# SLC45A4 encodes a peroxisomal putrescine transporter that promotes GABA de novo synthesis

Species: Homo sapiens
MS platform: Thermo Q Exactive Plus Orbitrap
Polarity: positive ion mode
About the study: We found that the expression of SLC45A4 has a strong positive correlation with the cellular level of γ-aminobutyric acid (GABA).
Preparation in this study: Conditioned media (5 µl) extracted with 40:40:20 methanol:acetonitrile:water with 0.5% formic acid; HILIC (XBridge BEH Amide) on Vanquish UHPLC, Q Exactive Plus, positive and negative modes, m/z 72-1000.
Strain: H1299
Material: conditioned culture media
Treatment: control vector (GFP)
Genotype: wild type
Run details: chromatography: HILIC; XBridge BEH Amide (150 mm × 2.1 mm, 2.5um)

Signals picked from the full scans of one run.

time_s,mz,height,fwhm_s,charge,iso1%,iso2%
936,183.062,8.0e4,21,-,-,-
936,143.118,7.7e4,155,-,-,-
936,564.360,6.4e4,219,-,-,-
936,473.302,5.6e4,31,-,-,-
936,433.284,5.0e4,37,-,-,-
936,222.055,5.5e4,35,-,-,-
937,202.994,5.3e4,131,-,-,-
937,104.108,1.5e5,44,-,-,-
937,112.113,1.0e5,16,-,-,-
937,395.240,5.6e4,23,-,-,-
937,261.131,5.7e4,30,-,-,-
938,328.197,2.1e5,161,-,-,-
938,402.234,1.0e5,34,-,-,-
938,386.239,8.9e4,160,-,-,-
938,151.197,3.5e5,12,-,-,-
938,284.171,3.0e5,206,-,-,-
938,150.179,3.0e5,12,-,-,-
938,129.139,1.9e5,13,-,-,-
938,225.072,1.7e5,20,-,-,-
938,200.023,1.5e5,20,-,-,-
938,247.004,1.5e5,18,-,-,-
938,140.002,1.1e5,26,-,-,-
938,241.050,9.9e4,22,-,-,-
938,420.280,7.6e4,30,-,-,-
938,158.165,7.3e4,20,-,-,-
938,504.302,5.4e4,31,-,-,-
938,150.113,5.2e4,135,-,-,-
938,271.159,5.2e4,2,-,-,-
938,124.024,4.9e4,13,-,-,-
938,257.100,3.3e5,502,-,-,-
938,113.108,1.5e5,608,-,-,-
938,460.276,8.5e4,62,-,-,-
938,329.007,5.3e4,9,-,-,-
938,302.244,5.1e4,22,-,-,-
938,257.933,5.0e4,17,-,-,-
939,314.181,2.8e5,146,-,-,-
939,206.028,1.2e5,22,-,-,-
939,222.006,9.9e4,25,-,-,-
939,200.989,6.1e4,35,-,-,-
939,159.113,5.5e4,232,-,-,-
